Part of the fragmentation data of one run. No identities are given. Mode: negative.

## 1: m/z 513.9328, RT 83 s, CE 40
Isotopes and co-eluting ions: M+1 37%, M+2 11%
59.014	100
141.017	25
151.078	6
191.985	9
235.974	78
247.864	5
302.302	10
317.977	15
368.993	6
505.701	5

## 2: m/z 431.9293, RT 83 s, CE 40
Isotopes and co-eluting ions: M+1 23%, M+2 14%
59.014	100
154.000	5
191.985	7
205.934	5
235.974	75
292.272	6
302.300	12
317.011	5
384.315	5
399.941	5

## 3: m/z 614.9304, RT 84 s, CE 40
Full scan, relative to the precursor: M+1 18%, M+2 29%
59.014	81
129.896	4
141.017	100
156.991	6
223.020	15
238.994	12
278.209	4
302.279	7
320.996	13
406.227	4

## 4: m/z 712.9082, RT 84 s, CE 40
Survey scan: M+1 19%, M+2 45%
59.014	94
92.900	9
141.018	100
183.096	7
223.021	13
238.996	8
302.300	9
320.997	18
378.137	7

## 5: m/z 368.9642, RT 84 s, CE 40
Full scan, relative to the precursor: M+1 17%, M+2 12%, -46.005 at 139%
59.014	100
78.959	72
89.025	40
105.846	36
119.970	39
131.084	33
172.942	31
202.860	34
271.002	36

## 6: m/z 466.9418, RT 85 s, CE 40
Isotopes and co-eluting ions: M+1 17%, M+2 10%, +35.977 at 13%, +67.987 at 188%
59.014	83
76.635	47
131.083	44
271.001	100

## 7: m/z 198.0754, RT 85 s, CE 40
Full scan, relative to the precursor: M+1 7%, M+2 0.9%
59.014	3
116.072	100

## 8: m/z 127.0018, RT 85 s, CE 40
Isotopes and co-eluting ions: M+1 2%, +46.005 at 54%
59.014	100
61.005	7
63.923	8
78.902	7

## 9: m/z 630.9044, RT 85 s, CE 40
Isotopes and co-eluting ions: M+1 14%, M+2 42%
59.014	100
61.058	5
141.018	68
156.991	22
192.149	5
238.995	15
302.288	12
336.972	6
593.734	5

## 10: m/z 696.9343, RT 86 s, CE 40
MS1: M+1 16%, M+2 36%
59.014	93
141.018	100
189.176	8
223.020	20
228.088	10
302.300	14
305.024	18
320.997	16
389.669	9
535.307	9

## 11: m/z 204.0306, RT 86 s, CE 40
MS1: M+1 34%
59.014	4
88.041	4
128.846	3
161.895	3
162.894	4
204.031	100

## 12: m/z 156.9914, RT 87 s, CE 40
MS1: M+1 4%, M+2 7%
59.014	100

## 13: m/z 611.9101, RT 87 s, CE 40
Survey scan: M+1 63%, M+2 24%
59.014	100
141.017	23
149.125	12
235.974	65
302.283	24
317.976	28
413.415	15

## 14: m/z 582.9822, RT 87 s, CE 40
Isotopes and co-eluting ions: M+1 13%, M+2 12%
59.014	100
63.986	40
141.018	67
172.937	42

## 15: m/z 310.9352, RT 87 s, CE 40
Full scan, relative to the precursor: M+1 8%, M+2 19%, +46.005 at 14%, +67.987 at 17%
57.997	20
59.014	100
78.960	32
101.975	22
201.822	24

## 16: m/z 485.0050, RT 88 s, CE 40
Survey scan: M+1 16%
59.014	100
79.013	18
129.893	20
141.018	96
177.129	19
232.874	21

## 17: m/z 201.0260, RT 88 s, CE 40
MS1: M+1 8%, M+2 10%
59.014	100
78.959	8
89.025	3
157.036	6
201.027	14

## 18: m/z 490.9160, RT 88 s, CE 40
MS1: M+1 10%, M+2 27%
59.014	100
79.037	14
101.131	16
141.017	29
156.991	33
302.293	23
377.005	16

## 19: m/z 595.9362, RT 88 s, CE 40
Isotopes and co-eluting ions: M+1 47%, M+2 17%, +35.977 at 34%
59.014	100
139.945	23
141.017	28
156.010	26
235.973	52
302.271	32
302.306	79
449.147	24
558.198	28

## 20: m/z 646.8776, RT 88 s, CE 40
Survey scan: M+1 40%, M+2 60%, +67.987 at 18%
59.014	100
85.075	21
97.017	20
122.012	21
156.991	80
322.979	22
626.499	23

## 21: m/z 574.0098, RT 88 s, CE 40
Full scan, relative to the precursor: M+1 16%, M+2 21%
59.014	100
116.073	82
141.017	91
149.128	49
198.074	65
291.174	42
457.201	43
459.088	42

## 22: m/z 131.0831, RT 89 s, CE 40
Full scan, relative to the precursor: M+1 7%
56.776	9
58.449	8
62.625	10
88.040	13
115.921	72
128.267	9
131.083	100

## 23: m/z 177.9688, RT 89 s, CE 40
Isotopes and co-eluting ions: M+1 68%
59.014	100
78.959	3
79.958	3
80.966	5
90.924	4
91.932	3
96.970	6
106.981	2
151.953	3
177.969	2

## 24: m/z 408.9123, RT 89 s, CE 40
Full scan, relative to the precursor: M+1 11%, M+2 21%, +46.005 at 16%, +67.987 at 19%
59.014	100
78.959	20
156.992	56
209.008	19
273.326	21
302.295	41

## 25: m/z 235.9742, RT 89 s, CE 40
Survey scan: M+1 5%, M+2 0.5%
59.014	100
191.985	8
208.951	3
235.974	5

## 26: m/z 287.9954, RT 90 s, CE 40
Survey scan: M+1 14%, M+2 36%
59.014	100
106.004	12
144.962	10
166.937	10
188.851	11
189.210	11

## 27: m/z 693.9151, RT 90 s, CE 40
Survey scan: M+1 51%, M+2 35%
59.014	100
66.923	42
235.973	67
258.155	43
317.977	39

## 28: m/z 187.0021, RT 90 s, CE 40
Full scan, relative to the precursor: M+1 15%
59.014	39
89.025	100
106.042	28
125.098	31
141.992	37
145.099	36
159.016	71

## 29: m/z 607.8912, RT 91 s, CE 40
56.890	28
59.014	83
80.969	35
213.828	40
235.975	34
302.297	100
443.229	41

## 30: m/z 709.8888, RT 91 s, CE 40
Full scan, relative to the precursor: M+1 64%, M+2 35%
59.014	74
117.993	47
235.975	55
302.279	100
302.313	64
573.127	54

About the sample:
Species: Mus musculus
Instrument: Thermo Q Exactive HF hybrid Orbitrap
Preparation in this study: Cortex ground in liquid nitrogen, extracted with 80% methanol, diluted to 53% methanol, centrifuged. Reversed-phase UHPLC (Hypersil GOLD aQ) on Q Exactive HF, positive and negative modes; Compound Discoverer 3.1.
Genotype: Shank3b knockout
Material: anterior cingulate cortex
Sample: sample source: Anterior Cingulate Cortex; treatment: KO; chromatography: Reversed phase; Thermo Hypersil GOLD aQ (100 x 2.1mm,1.9um)
Title: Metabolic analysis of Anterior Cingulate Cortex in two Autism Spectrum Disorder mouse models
